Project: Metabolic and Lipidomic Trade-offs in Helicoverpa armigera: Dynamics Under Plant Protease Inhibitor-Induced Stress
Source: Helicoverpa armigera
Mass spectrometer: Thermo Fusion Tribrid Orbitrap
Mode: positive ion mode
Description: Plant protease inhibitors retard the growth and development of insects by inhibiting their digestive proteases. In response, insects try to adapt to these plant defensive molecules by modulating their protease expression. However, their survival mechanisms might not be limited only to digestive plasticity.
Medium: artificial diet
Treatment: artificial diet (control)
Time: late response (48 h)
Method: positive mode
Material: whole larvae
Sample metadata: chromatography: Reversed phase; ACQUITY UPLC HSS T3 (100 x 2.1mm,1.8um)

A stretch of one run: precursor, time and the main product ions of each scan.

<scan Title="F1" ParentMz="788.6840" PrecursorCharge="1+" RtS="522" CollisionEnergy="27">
<mzs>184.0719 185.0753 186.0758 360.3209 451.3502 603.5284</mzs>
<intensities>81 5 3 100 8 4</intensities>
</scan>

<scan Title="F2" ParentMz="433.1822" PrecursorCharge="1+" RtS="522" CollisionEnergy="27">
<mzs>433.1759 433.2472</mzs>
<intensities>100 1</intensities>
</scan>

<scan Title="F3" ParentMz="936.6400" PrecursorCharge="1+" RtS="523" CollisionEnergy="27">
<mzs>415.1718 416.1753 417.1779 471.2341 472.2375 473.2401 527.2963 528.2996 529.3027 564.2269 582.2377 620.2891 677.3544 733.4163</mzs>
<intensities>75 100 48 55 82 44 45 94 71 48 34 33 36 41</intensities>
</scan>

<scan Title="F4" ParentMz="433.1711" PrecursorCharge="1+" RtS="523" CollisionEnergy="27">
<mzs>433.1757</mzs>
<intensities>100</intensities>
</scan>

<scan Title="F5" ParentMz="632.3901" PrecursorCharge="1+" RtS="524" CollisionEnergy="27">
<mzs>91.0537 133.1003 147.0794 149.0951 153.0899 319.1881</mzs>
<intensities>4 100 19 5 4 6</intensities>
</scan>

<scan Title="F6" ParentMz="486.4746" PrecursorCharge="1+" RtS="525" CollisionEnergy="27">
<mzs>200.1994 201.2028 202.2060 206.1887 228.2304 229.2339 256.2332 257.2649 284.2643 285.2672 311.2920 312.2954 313.2983 486.4752</mzs>
<intensities>7 9 3 3 4 4 2 3 4 3 2 7 8 100</intensities>
</scan>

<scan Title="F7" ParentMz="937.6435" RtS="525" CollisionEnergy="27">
<mzs>415.1727 416.1749 417.1781 472.2380 473.2399 474.2444 528.2993 529.3030 530.3088 565.2311 583.2422 677.3546 678.3580 734.4219</mzs>
<intensities>48 85 63 61 67 40 74 100 38 38 35 39 39 35</intensities>
</scan>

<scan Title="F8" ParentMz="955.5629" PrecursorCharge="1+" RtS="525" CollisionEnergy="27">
<mzs>152.9627 247.8723 273.1310 330.0804 375.1679 406.7547 406.7867 439.1966 453.7748 663.7567 751.5161 955.5635</mzs>
<intensities>4 4 4 5 5 4 8 5 4 5 11 100</intensities>
</scan>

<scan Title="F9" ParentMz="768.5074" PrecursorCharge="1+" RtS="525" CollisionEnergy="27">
<mzs>430.3727 431.1753 431.3754</mzs>
<intensities>5 100 4</intensities>
</scan>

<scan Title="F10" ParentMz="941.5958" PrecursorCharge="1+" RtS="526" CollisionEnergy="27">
<mzs>75.9028 92.9778 246.0198 330.2034 335.2557 336.2585 337.2706 338.2737 408.8841 432.9487 479.7669 493.7225 941.5946</mzs>
<intensities>2 2 2 2 2 4 8 3 4 2 2 2 100</intensities>
</scan>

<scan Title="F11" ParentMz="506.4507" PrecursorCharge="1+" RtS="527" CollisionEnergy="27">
<mzs>200.1994 207.0998 228.2305 256.2616 506.4506</mzs>
<intensities>35 1 20 16 100</intensities>
</scan>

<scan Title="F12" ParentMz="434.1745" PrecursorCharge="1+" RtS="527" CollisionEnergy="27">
<mzs>107.0843 109.1001 388.3513 434.1754</mzs>
<intensities>1 1 1 100</intensities>
</scan>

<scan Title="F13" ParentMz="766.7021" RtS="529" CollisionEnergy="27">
<mzs>184.0721 429.3693 654.3344 693.3708 711.3809</mzs>
<intensities>4 100 19 7 22</intensities>
</scan>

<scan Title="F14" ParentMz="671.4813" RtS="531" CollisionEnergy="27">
<mzs>142.9392 148.8296 148.8409 148.8423 148.8527 148.8620 184.0719 335.2166 357.1979 375.3855 391.2420 559.3592 613.4331 671.4806</mzs>
<intensities>1 1 3 2 2 1 13 16 3 2 7 2 1 100</intensities>
</scan>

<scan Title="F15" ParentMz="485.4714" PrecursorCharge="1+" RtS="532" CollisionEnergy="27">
<mzs>200.1994 201.2028 228.2305 229.2339 255.2299 256.2335 256.2614 257.2649 283.2610 284.2643 311.2921 312.2954 485.4722</mzs>
<intensities>12 8 5 4 3 3 4 4 3 4 6 11 100</intensities>
</scan>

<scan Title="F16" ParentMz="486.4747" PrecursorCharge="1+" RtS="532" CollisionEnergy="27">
<mzs>200.1993 201.2028 202.2060 206.1887 228.2304 229.2338 256.2334 257.2649 284.2644 285.2673 311.2921 312.2954 313.2983 486.4751</mzs>
<intensities>7 9 3 3 3 4 3 3 3 3 2 7 7 100</intensities>
</scan>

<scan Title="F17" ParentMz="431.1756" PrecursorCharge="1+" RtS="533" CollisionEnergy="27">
<mzs>431.1057 431.1756 431.2456</mzs>
<intensities>1 100 1</intensities>
</scan>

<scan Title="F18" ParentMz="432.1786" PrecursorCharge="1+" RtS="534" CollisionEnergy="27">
<mzs>432.1095 432.1232 432.1786 432.2484</mzs>
<intensities>1 1 100 1</intensities>
</scan>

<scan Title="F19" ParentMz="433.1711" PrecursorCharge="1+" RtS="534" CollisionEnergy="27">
<mzs>433.1762</mzs>
<intensities>100</intensities>
</scan>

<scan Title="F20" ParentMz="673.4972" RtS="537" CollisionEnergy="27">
<mzs>89.0592 133.0850 184.0720 228.2301 335.2172 337.2330 391.2430 393.2592 673.4959</mzs>
<intensities>4 4 52 2 7 5 3 3 100</intensities>
</scan>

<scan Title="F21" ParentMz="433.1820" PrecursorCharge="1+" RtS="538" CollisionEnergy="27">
<mzs>85.1005 173.5013 433.1765</mzs>
<intensities>1 2 100</intensities>
</scan>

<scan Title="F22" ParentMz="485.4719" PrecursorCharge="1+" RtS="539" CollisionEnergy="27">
<mzs>200.1995 201.2029 228.2305 229.2340 255.2300 256.2335 256.2615 257.2650 283.2610 284.2644 311.2921 312.2956 485.4723</mzs>
<intensities>9 6 7 6 3 3 4 5 4 6 4 8 100</intensities>
</scan>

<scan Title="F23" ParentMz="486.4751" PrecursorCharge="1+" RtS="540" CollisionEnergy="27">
<mzs>200.1994 201.2029 228.2305 229.2341 230.2372 256.2332 257.2365 257.2649 258.2688 284.2644 285.2675 312.2954 313.2984 486.4754</mzs>
<intensities>5 6 4 6 3 3 3 4 2 5 4 6 6 100</intensities>
</scan>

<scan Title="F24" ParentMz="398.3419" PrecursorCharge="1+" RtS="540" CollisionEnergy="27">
<mzs>95.0850 109.1005 149.0222 381.3698 382.3108 398.3418</mzs>
<intensities>2 2 3 66 11 100</intensities>
</scan>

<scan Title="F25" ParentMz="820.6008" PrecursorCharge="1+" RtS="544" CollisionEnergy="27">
<mzs>184.0719 820.6004</mzs>
<intensities>100 5</intensities>
</scan>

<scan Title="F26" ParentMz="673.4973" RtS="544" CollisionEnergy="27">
<mzs>89.0591 89.9328 133.0851 184.0720 228.2306 335.2170 337.2336 357.1985 391.2420 393.2587 673.4960</mzs>
<intensities>3 1 3 46 2 7 6 1 4 2 100</intensities>
</scan>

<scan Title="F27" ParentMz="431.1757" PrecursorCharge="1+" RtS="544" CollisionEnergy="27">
<mzs>90.9762 158.9630 226.9498 431.1755</mzs>
<intensities>1 1 1 100</intensities>
</scan>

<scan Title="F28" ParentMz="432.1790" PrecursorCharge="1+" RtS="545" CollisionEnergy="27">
<mzs>432.1099 432.1787 432.2344 432.2480</mzs>
<intensities>1 100 1 1</intensities>
</scan>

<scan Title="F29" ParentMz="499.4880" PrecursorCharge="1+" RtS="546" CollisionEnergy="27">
<mzs>90.9762 158.9629 226.9496 242.2458 243.2493 256.2614 257.2649 269.2453 270.2489 270.2769 271.2802 283.2610 284.2640 499.4877</mzs>
<intensities>2 3 3 6 5 10 10 7 8 2 2 4 6 100</intensities>
</scan>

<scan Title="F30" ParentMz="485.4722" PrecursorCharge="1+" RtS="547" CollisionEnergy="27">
<mzs>133.1001 200.1994 201.2028 228.2304 229.2339 255.2299 256.2333 256.2614 257.2649 283.2608 284.2644 311.2921 312.2954 485.4720</mzs>
<intensities>1 8 5 7 6 3 3 4 5 4 5 3 8 100</intensities>
</scan>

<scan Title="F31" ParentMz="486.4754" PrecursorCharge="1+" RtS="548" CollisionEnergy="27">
<mzs>200.1994 201.2029 228.2307 229.2339 230.2367 256.2331 256.2610 257.2646 258.2678 284.2646 285.2672 312.2955 313.2985 486.4752</mzs>
<intensities>6 6 4 5 2 3 2 5 2 5 3 5 6 100</intensities>
</scan>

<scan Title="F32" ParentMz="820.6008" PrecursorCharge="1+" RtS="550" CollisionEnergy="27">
<mzs>184.0719 820.6003</mzs>
<intensities>100 6</intensities>
</scan>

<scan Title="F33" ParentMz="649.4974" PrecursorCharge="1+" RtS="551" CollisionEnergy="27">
<mzs>129.0649 130.0492 147.0755 184.0720 313.2716 337.2323 357.1992 367.2581 393.2585 613.4398 649.4967</mzs>
<intensities>1 2 2 22 1 16 1 1 7 1 100</intensities>
</scan>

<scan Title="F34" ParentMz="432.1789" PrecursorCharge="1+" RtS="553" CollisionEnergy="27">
<mzs>89.0590 133.0850 158.9627 414.3782 416.1494 432.1786</mzs>
<intensities>1 1 1 1 1 100</intensities>
</scan>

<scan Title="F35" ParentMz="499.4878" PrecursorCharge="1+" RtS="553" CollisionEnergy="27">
<mzs>90.9760 158.9629 226.9497 228.2301 242.2459 243.2494 256.2615 257.2648 269.2451 270.2487 283.2613 284.2643 298.2792 499.4877</mzs>
<intensities>3 5 6 4 6 5 6 6 5 6 4 6 3 100</intensities>
</scan>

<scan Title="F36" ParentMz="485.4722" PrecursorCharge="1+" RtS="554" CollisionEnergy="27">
<mzs>133.1002 200.1994 201.2028 228.2304 229.2338 255.2301 256.2334 256.2614 257.2649 283.2609 284.2644 311.2919 312.2954 485.4720</mzs>
<intensities>1 9 5 7 6 3 4 4 5 4 6 4 9 100</intensities>
</scan>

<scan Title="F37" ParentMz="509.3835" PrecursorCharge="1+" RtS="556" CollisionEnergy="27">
<mzs>83.0095 447.3555 448.3599 449.3629 509.3833</mzs>
<intensities>3 7 13 100 66</intensities>
</scan>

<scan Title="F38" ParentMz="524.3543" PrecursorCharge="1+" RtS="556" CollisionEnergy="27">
<mzs>90.0595 139.1107 165.8304 184.0725 224.1720 270.9671 395.1691 407.3083 524.3604</mzs>
<intensities>30 45 37 100 39 36 37 35 43</intensities>
</scan>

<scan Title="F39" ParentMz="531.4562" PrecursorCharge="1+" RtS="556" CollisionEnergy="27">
<mzs>95.0848 109.1004 113.9325 119.0846 121.1002 161.9102 406.0842 406.1158 416.6728 496.4048</mzs>
<intensities>62 100 51 54 69 45 57 58 51 71</intensities>
</scan>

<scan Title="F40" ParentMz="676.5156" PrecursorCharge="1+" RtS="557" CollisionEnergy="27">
<mzs>184.0720 303.3024 304.3053 321.3126 322.3156 337.2321 338.2358 338.3400 339.2466 339.3420 340.2892 393.2581 394.2606 676.5152</mzs>
<intensities>12 1 1 1 1 9 7 2 1 3 1 3 2 100</intensities>
</scan>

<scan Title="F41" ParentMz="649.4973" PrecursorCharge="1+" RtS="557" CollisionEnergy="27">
<mzs>129.0649 130.0489 147.0752 184.0719 293.2090 313.2718 337.2323 349.2452 367.2562 393.2582 649.4963</mzs>
<intensities>2 3 2 12 1 1 12 1 2 6 100</intensities>
</scan>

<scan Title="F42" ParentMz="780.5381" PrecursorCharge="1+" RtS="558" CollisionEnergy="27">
<mzs>184.0719 185.0755 186.0760 639.4909</mzs>
<intensities>100 14 5 5</intensities>
</scan>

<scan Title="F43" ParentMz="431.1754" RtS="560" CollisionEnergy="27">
<mzs>90.9761 158.9629 165.0897 226.9497 413.3744 431.1753</mzs>
<intensities>4 7 1 3 1 100</intensities>
</scan>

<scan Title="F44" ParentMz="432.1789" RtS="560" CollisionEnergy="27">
<mzs>89.0589 90.9759 129.8828 133.0845 158.9624 299.0040 299.3408 414.3775 432.1785</mzs>
<intensities>2 1 1 1 1 1 1 1 100</intensities>
</scan>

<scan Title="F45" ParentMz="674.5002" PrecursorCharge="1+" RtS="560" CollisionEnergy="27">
<mzs>184.0719 185.0755 335.2172 336.2200 391.2424 392.2460 674.4997</mzs>
<intensities>77 12 9 7 3 3 100</intensities>
</scan>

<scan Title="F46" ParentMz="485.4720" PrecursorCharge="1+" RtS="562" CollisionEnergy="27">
<mzs>133.1002 200.1994 201.2030 228.2305 229.2339 255.2299 256.2335 256.2614 257.2650 283.2609 284.2643 311.2922 312.2956 485.4720</mzs>
<intensities>2 8 5 7 6 4 3 5 5 5 6 4 9 100</intensities>
</scan>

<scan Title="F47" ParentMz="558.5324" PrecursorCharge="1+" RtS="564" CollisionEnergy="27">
<mzs>218.9173 226.9495 256.2327 283.2607 284.2643 285.2673 300.2872 301.2909 302.2935 319.1912 329.3214 330.3236 496.4967 558.5322</mzs>
<intensities>1 1 1 5 7 5 6 10 6 1 1 1 2 100</intensities>
</scan>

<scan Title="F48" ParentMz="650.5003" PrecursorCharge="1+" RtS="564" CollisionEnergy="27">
<mzs>148.8382 148.8494 184.0719 243.2087 261.2193 335.2557 337.2332 337.2703 338.2357 393.2587 394.2613 491.4607 615.4947 650.4995</mzs>
<intensities>2 1 5 2 2 4 5 7 5 3 5 1 3 100</intensities>
</scan>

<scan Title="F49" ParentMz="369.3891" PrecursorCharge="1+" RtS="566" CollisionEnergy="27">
<mzs>200.1992 369.3890</mzs>
<intensities>1 100</intensities>
</scan>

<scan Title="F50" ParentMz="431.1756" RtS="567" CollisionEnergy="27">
<mzs>90.9761 158.9629 167.0689 226.9497 390.3683 406.3473 431.1751</mzs>
<intensities>8 12 1 6 1 1 100</intensities>
</scan>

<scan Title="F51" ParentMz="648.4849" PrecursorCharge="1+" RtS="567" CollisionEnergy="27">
<mzs>135.1154 179.1417 184.0720 277.2137 313.2729 335.2168 335.2557 336.2202 337.2717 351.2502 391.2421 392.2462 613.4786 648.4844</mzs>
<intensities>1 1 2 2 1 8 2 6 3 1 4 4 3 100</intensities>
</scan>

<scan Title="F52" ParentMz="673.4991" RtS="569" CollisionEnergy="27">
<mzs>184.0720 673.4966</mzs>
<intensities>100 11</intensities>
</scan>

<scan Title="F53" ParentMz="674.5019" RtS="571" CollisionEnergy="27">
<mzs>184.0719 185.0753 674.4996</mzs>
<intensities>100 15 17</intensities>
</scan>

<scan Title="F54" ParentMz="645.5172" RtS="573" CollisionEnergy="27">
<mzs>89.0588 133.0847 279.2289 313.2719 314.2749 333.2007 351.0917 353.2648 354.2681 389.2268 592.4981 645.5172</mzs>
<intensities>1 1 1 2 2 2 1 1 1 2 2 100</intensities>
</scan>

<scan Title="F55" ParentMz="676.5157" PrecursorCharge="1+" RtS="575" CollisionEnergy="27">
<mzs>184.0719 185.0755 186.0763 337.2324 338.2358 393.2589 394.2610 676.5150</mzs>
<intensities>22 6 5 7 5 3 4 100</intensities>
</scan>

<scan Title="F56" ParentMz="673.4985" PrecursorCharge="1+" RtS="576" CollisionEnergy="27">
<mzs>184.0720 673.4963</mzs>
<intensities>100 15</intensities>
</scan>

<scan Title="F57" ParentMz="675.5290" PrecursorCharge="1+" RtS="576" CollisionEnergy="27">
<mzs>75.0559 184.0719 185.0754 186.0762 337.2325 393.2579</mzs>
<intensities>6 100 27 12 20 11</intensities>
</scan>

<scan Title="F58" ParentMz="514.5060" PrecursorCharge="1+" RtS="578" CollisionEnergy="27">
<mzs>255.2301 256.2350 256.2617 257.2364 257.2651 258.2683 283.2612 284.2646 284.2904 285.2676 285.2949 286.2994 514.5070</mzs>
<intensities>1 1 8 1 13 7 5 10 1 7 2 1 100</intensities>
</scan>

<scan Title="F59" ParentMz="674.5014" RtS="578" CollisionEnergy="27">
<mzs>184.0719 185.0754 674.4997</mzs>
<intensities>100 16 16</intensities>
</scan>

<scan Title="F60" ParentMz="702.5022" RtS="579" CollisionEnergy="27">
<mzs>89.0592 133.0851 184.0719 226.9494</mzs>
<intensities>6 9 100 5</intensities>
</scan>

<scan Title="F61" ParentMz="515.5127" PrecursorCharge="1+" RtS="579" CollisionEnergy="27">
<mzs>256.2616 257.2650 258.2681 259.2711 283.2610 284.2644 285.2674 285.2962 286.2702 286.2970 515.5095</mzs>
<intensities>5 11 9 3 2 7 9 1 4 1 100</intensities>
</scan>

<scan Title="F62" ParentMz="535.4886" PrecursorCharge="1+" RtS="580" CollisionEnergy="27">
<mzs>256.2615 257.2649 284.2930 285.2963 535.4850</mzs>
<intensities>32 30 1 2 100</intensities>
</scan>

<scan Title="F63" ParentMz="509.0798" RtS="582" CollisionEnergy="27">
<mzs>89.9793 191.8266 228.2305 249.8911 389.1075 398.2177 427.8073 449.3651 490.4580 491.4628</mzs>
<intensities>45 42 61 41 48 41 42 72 100 85</intensities>
</scan>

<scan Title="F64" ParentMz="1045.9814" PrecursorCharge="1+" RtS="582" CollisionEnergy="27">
<mzs>256.2614 534.4816</mzs>
<intensities>19 100</intensities>
</scan>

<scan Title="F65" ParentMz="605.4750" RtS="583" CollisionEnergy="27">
<mzs>95.0847 121.0999 137.0584 161.1313 249.1441 349.2322 401.2972 605.4711</mzs>
<intensities>3 3 4 3 26 90 4 100</intensities>
</scan>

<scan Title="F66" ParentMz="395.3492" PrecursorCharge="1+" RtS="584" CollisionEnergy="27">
<mzs>81.0694 89.0589 95.0847 97.1004 109.1003 133.0849 135.1160 220.0339 274.1958 323.1143 395.3464</mzs>
<intensities>6 6 10 4 6 4 4 4 4 4 100</intensities>
</scan>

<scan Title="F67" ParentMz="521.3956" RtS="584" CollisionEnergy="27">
<mzs>81.0693 95.0849 97.0254 109.1004 121.1002 149.0568 173.1053 184.0714 222.2197 223.2231 356.9248 447.3561 461.3712 521.3917</mzs>
<intensities>6 4 4 4 4 3 4 9 6 6 3 100 8 71</intensities>
</scan>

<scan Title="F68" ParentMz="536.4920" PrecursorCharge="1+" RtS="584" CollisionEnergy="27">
<mzs>139.0377 173.1304 177.1261 185.0722 237.1463 256.2613 257.2649 258.2682 275.7172 299.0593 408.6700 478.6580 503.3851 536.4883</mzs>
<intensities>3 1 7 2 4 17 32 14 2 2 2 1 1 100</intensities>
</scan>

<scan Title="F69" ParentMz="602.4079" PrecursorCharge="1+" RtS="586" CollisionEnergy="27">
<mzs>137.0587 217.0148 321.2370 534.4818</mzs>
<intensities>100 27 4 8</intensities>
</scan>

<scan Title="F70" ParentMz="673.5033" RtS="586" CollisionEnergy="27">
<mzs>184.0719 673.4960</mzs>
<intensities>100 13</intensities>
</scan>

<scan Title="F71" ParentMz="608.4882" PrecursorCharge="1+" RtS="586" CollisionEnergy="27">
<mzs>149.0583 163.1105 184.0719 219.1727 223.0948 279.1571 291.1936 313.2712 355.2816 461.3227 517.3849 573.4468 608.4881</mzs>
<intensities>5 24 36 16 10 11 5 49 20 48 100 4 8</intensities>
</scan>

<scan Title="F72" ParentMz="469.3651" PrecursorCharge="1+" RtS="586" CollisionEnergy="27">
<mzs>89.0590 91.0311 171.0038 189.0143 201.8756 284.1764 308.7755 329.1696 401.2966 406.9185 469.3622</mzs>
<intensities>2 2 9 21 2 3 2 62 4 2 100</intensities>
</scan>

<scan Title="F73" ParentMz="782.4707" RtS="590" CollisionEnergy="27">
<mzs>184.0719 185.0754 186.0762 782.4659</mzs>
<intensities>100 15 5 11</intensities>
</scan>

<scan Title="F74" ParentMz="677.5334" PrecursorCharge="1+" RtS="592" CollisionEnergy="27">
<mzs>184.0719 185.0754 186.0762 339.2480 677.5264</mzs>
<intensities>100 29 13 7 56</intensities>
</scan>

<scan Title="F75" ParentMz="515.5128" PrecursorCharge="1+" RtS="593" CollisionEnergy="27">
<mzs>228.2305 229.2340 230.2368 256.2614 257.2649 258.2680 259.2712 283.2610 284.2642 285.2673 286.2700 312.2953 313.2983 515.5092</mzs>
<intensities>1 2 1 4 9 7 3 2 6 7 4 1 2 100</intensities>
</scan>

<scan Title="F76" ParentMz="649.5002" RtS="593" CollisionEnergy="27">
<mzs>154.9937 184.0714 210.8296 313.2711 337.2323 393.2582 406.3012 406.3826 406.4240 406.4580 441.0180 614.4769 635.0413 649.4960</mzs>
<intensities>1 2 1 1 10 8 1 1 1 1 1 1 1 100</intensities>
</scan>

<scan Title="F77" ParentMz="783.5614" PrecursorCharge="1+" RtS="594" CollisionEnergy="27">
<mzs>86.0959 184.0720 185.0754 186.0762</mzs>
<intensities>4 100 30 19</intensities>
</scan>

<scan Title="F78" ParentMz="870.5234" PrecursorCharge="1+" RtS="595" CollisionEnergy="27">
<mzs>86.0959 146.9807 597.4830 619.4650 743.4567 802.5297</mzs>
<intensities>11 32 16 100 50 47</intensities>
</scan>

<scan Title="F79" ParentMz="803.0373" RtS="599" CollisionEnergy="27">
<mzs>86.0959 146.9807 184.0719 597.4835 598.4871 619.4651 620.4684 743.4569 744.4603</mzs>
<intensities>16 57 27 18 4 100 25 25 7</intensities>
</scan>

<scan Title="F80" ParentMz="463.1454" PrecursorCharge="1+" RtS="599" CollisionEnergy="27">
<mzs>91.0568 149.0437 167.0543 225.0414 341.0151 342.0152 343.9941 359.0255 360.0259 430.0861</mzs>
<intensities>11 10 10 3 7 19 4 32 100 23</intensities>
</scan>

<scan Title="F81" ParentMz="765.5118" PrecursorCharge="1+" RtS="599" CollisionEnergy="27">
<mzs>86.0960 146.9807 184.0718 198.9726 514.4557 576.5009 582.4521 638.4474 638.5087 697.5202</mzs>
<intensities>9 12 8 4 80 5 5 100 3 51</intensities>
</scan>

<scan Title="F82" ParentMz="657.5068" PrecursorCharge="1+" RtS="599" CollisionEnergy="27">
<mzs>148.8257 148.8348 148.8443 148.8529 184.0722 206.1884 301.2118 319.2225 321.2380 337.2712 375.2473 377.2639 516.4693 657.5012</mzs>
<intensities>1 1 3 1 4 2 1 4 8 2 2 3 3 100</intensities>
</scan>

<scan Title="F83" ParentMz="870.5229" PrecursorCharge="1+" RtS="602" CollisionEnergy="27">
<mzs>86.0959 146.9807 597.4826 619.4651 743.4567 802.5296</mzs>
<intensities>13 29 14 100 45 46</intensities>
</scan>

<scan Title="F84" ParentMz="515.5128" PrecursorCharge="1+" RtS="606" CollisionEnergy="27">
<mzs>229.2338 230.2368 256.2616 257.2650 258.2676 259.2707 283.2607 284.2643 285.2672 286.2702 312.2949 313.2987 314.3023 515.5093</mzs>
<intensities>1 1 5 9 7 3 1 6 7 4 1 1 1 100</intensities>
</scan>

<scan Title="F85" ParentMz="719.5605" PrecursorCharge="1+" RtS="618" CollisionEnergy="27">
<mzs>184.0720 185.0755 186.0764</mzs>
<intensities>100 24 8</intensities>
</scan>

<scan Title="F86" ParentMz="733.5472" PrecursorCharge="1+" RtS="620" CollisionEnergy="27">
<mzs>86.0959 184.0720 185.0755 186.0764 187.0797 733.5415</mzs>
<intensities>3 100 34 27 4 3</intensities>
</scan>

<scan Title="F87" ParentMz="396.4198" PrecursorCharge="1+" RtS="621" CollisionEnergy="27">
<mzs>228.2305 396.4170</mzs>
<intensities>1 100</intensities>
</scan>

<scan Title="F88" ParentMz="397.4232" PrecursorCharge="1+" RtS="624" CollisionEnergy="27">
<mzs>228.2303 229.2338 397.4203</mzs>
<intensities>1 1 100</intensities>
</scan>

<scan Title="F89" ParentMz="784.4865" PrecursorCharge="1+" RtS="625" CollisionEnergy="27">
<mzs>86.0960 184.0722 185.0753 186.0762 784.4808</mzs>
<intensities>3 100 22 8 3</intensities>
</scan>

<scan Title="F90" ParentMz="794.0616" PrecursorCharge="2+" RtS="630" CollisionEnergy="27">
<mzs>86.0960 146.9808 184.0721 185.0756 599.4995 621.4813 622.4846 745.4731 746.4765 782.5643 783.5678 804.5463 805.5496</mzs>
<intensities>5 11 100 4 4 28 10 17 6 10 4 20 9</intensities>
</scan>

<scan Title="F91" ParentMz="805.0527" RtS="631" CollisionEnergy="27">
<mzs>86.0960 146.9809 465.2346 599.4995 600.5031 621.4813 622.4846 745.4731 746.4766</mzs>
<intensities>15 60 5 20 4 100 23 27 7</intensities>
</scan>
